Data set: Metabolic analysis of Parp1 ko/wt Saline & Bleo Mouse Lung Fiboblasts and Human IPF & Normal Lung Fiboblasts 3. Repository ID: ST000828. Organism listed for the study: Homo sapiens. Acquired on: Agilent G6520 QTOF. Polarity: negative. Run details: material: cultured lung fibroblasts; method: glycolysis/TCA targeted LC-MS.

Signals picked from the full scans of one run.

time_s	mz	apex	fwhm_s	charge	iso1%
663	978.971	7.2e2	51	-	-
664	132.046	1.4e3	9	-	-
664	621.753	1.1e3	19	-	-
664	679.714	9.3e2	18	-	-
664	292.892	8.0e2	20	-	-
664	606.236	7.7e2	16	-	-
664	739.667	7.7e2	18	-	-
664	811.530	7.4e2	19	-	-
665	626.222	1.3e3	13	1	38
665	262.057	1.1e3	8	-	-
665	316.061	8.9e2	8	-	-
665	975.497	7.6e2	15	-	-
666	172.957	2.4e3	23	-	-
666	232.924	2.3e3	15	-	-
666	263.053	2.2e3	23	-	-
666	189.006	1.5e3	10	-	-
666	364.910	1.2e3	31	-	-
666	565.791	1.2e3	18	-	-
666	304.943	1.0e3	16	-	-
666	737.672	8.0e2	8	-	-
667	546.281	3.0e3	16	1	34
667	210.933	2.1e3	15	-	-
667	239.117	7.9e2	13	-	-
668	286.929	1.9e3	21	-	-
668	171.137	1.0e3	33	-	-
668	183.963	7.7e2	15	-	-
669	884.006	8.9e2	47	-	-
669	580.237	8.8e2	15	-	-
669	187.043	7.8e2	7	-	-
670	154.946	1.7e3	21	-	-
670	602.223	1.5e3	13	1	37
670	258.920	1.2e3	14	-	-
671	504.626	2.5e3	11	-	-
672	857.973	3.1e3	53	1	19
672	755.983	2.0e3	64	1	16
672	1007.995	1.0e3	55	-	-
672	728.994	9.3e2	32	-	-
672	978.983	7.9e2	18	-	-
674	520.264	1.7e3	9	-	-
675	498.634	1.4e3	12	-	-
675	274.793	7.6e2	21	-	-
676	757.980	8.0e2	44	-	-
677	496.265	2.1e3	13	1	35
677	192.958	8.0e2	17	-	-
678	154.880	2.2e3	28	-	-
678	226.968	2.0e3	12	-	-
678	616.544	1.3e3	8	-	-
679	270.973	1.6e3	25	-	-
679	250.037	9.6e2	14	-	-
679	854.370	9.6e2	10	-	-
679	387.926	8.6e2	11	-	-
680	256.995	1.6e3	11	-	-
680	304.946	1.1e3	15	-	-
681	300.037	3.3e3	42	-	-
681	388.711	1.9e3	20	-	-
681	130.051	1.6e3	10	-	-
682	212.838	2.2e3	24	-	-
682	96.922	1.5e3	24	-	-
682	1028.245	9.1e2	9	-	-
683	324.761	3.4e3	21	-	-
683	330.752	2.5e3	21	-	-
683	622.542	2.1e3	17	-	-
683	197.807	1.5e3	29	-	-
683	674.507	1.0e3	19	-	-
683	274.789	9.7e2	23	-	-
683	677.501	9.5e2	14	-	-
684	384.716	3.4e3	20	-	-
684	208.844	3.3e3	22	-	-
684	506.624	2.6e3	19	-	-
684	382.720	1.9e3	17	-	-
684	448.666	1.7e3	23	-	-
684	186.045	1.2e3	15	-	-
684	258.993	8.6e2	11	-	-
684	825.387	8.0e2	11	1	78
685	798.415	2.6e3	16	-	-
685	440.677	2.1e3	20	-	-
685	616.551	1.9e3	18	1	34
685	276.061	1.7e3	9	-	-
685	790.426	1.6e3	22	-	-
685	970.295	1.6e3	9	-	-
685	556.594	1.5e3	19	-	-
685	160.061	1.3e3	13	-	-
685	912.330	1.3e3	10	1	46
685	160.999	1.1e3	18	-	-
685	199.805	1.0e3	10	-	-
685	823.404	8.8e2	8	-	-
685	765.437	8.6e2	11	-	-
685	732.461	8.2e2	7	-	-
685	767.434	8.1e2	7	-	-
685	856.381	7.6e2	9	-	-
686	792.422	3.4e3	17	-	-
686	564.582	3.1e3	21	-	-
686	383.113	2.3e3	16	-	-
686	566.580	1.4e3	19	-	-
686	854.379	1.4e3	13	-	-
686	972.291	1.3e3	13	-	-
686	910.031	1.2e3	13	-	-
686	1026.259	1.2e3	15	-	-
686	207.072	1.1e3	12	-	-
686	624.539	9.9e2	19	-	-
686	1007.989	9.4e2	35	-	-
686	130.049	9.1e2	13	-	-
686	856.369	9.0e2	16	-	-
686	320.860	9.0e2	9	-	-
686	648.526	8.8e2	6	-	-
686	650.522	7.5e2	13	-	-
687	678.502	2.7e3	14	1	30
687	736.462	2.0e3	14	1	31
687	498.639	1.9e3	20	-	-
687	734.466	1.5e3	18	1	51
687	1028.254	1.4e3	8	1	45
687	800.411	1.3e3	15	-	-
687	649.522	1.1e3	11	-	-
687	682.498	1.0e3	11	-	-
687	278.059	8.0e2	11	-	-
687	971.285	7.8e2	6	-	-
687	144.869	7.5e2	24	-	-
688	146.081	2.7e3	9	-	-
688	676.504	2.6e3	14	-	-
688	174.017	1.8e3	11	-	-
688	195.811	1.5e3	28	-	-
688	968.298	1.2e3	18	1	49
688	852.379	1.2e3	13	-	-
688	256.078	1.1e3	10	-	-
688	1024.038	1.1e3	19	1	32
688	910.336	1.0e3	15	1	75
688	850.382	9.9e2	11	-	-
688	914.332	9.4e2	9	-	-
688	647.525	8.8e2	7	-	-
688	795.429	8.3e2	12	-	-
688	147.986	8.3e2	14	-	-
688	344.903	7.8e2	9	-	-
688	1032.245	7.8e2	18	-	-
688	787.466	7.6e2	13	-	-
689	129.023	1.7e3	9	-	-
689	160.997	1.1e3	10	-	-
689	322.855	1.1e3	10	-	-
689	310.989	8.5e2	13	-	-
689	789.541	7.6e2	15	-	-
690	250.834	1.0e3	11	-	-
690	392.989	1.0e3	22	-	-
690	542.622	9.2e2	7	-	-
690	248.837	9.2e2	11	-	-
690	193.009	8.7e2	10	-	-
691	253.029	1.8e3	35	-	-
691	292.844	1.4e3	16	-	-
691	185.042	1.3e3	14	-	-
691	392.986	1.1e3	11	-	-
691	294.840	8.4e2	16	-	-
691	368.948	8.0e2	12	-	-
692	241.217	1.3e3	28	-	-
692	290.847	1.2e3	17	-	-
692	372.848	8.2e2	6	-	-
692	234.885	7.9e2	31	-	-
693	300.105	1.4e3	13	-	-
693	253.215	8.3e2	54	-	-
694	316.889	1.8e3	27	-	-
694	480.898	1.2e3	4	-	-
694	374.846	9.9e2	19	-	-
694	129.091	8.6e2	83	-	-
694	536.854	7.6e2	11	-	-
694	272.884	7.4e2	7	-	-
695	301.096	2.3e3	11	-	-
695	396.892	1.4e3	11	-	-
695	174.933	8.8e2	20	-	-
696	185.994	2.9e3	15	-	-
696	131.044	8.4e2	8	-	-
696	330.115	7.9e2	7	-	-
697	314.891	2.2e3	32	-	-
697	129.035	1.3e3	8	-	-
697	620.855	9.8e2	9	-	-
697	222.939	7.9e2	13	-	-
697	678.800	7.5e2	12	-	-
698	256.933	2.2e3	49	-	-
698	240.048	2.1e3	5	-	-
698	315.111	8.8e2	7	-	-
698	292.042	7.7e2	8	-	-
698	562.816	7.7e2	7	-	-
699	340.934	3.1e3	26	-	-
699	210.038	3.1e3	14	-	-
699	586.945	2.0e3	17	-	-
699	451.089	1.9e3	14	-	-
699	398.892	1.5e3	29	-	-
699	187.990	1.3e3	13	-	-
699	562.898	1.3e3	12	-	-
699	502.856	1.0e3	14	-	-
699	274.878	8.7e2	25	-	-
699	538.850	8.3e2	13	-	-
699	318.886	7.2e2	32	-	-
700	478.897	1.5e3	7	-	-
700	234.998	1.2e3	11	-	-
700	121.031	9.3e2	25	-	-
700	215.049	7.3e2	8	-	-
701	560.898	1.3e3	19	-	-
701	1052.557	1.3e3	7	-	-
701	644.897	1.2e3	19	-	-
701	1052.807	1.1e3	7	-	-
702	321.127	1.2e3	12	-	-
702	586.857	9.9e2	16	-	-
702	298.922	9.7e2	40	-	-
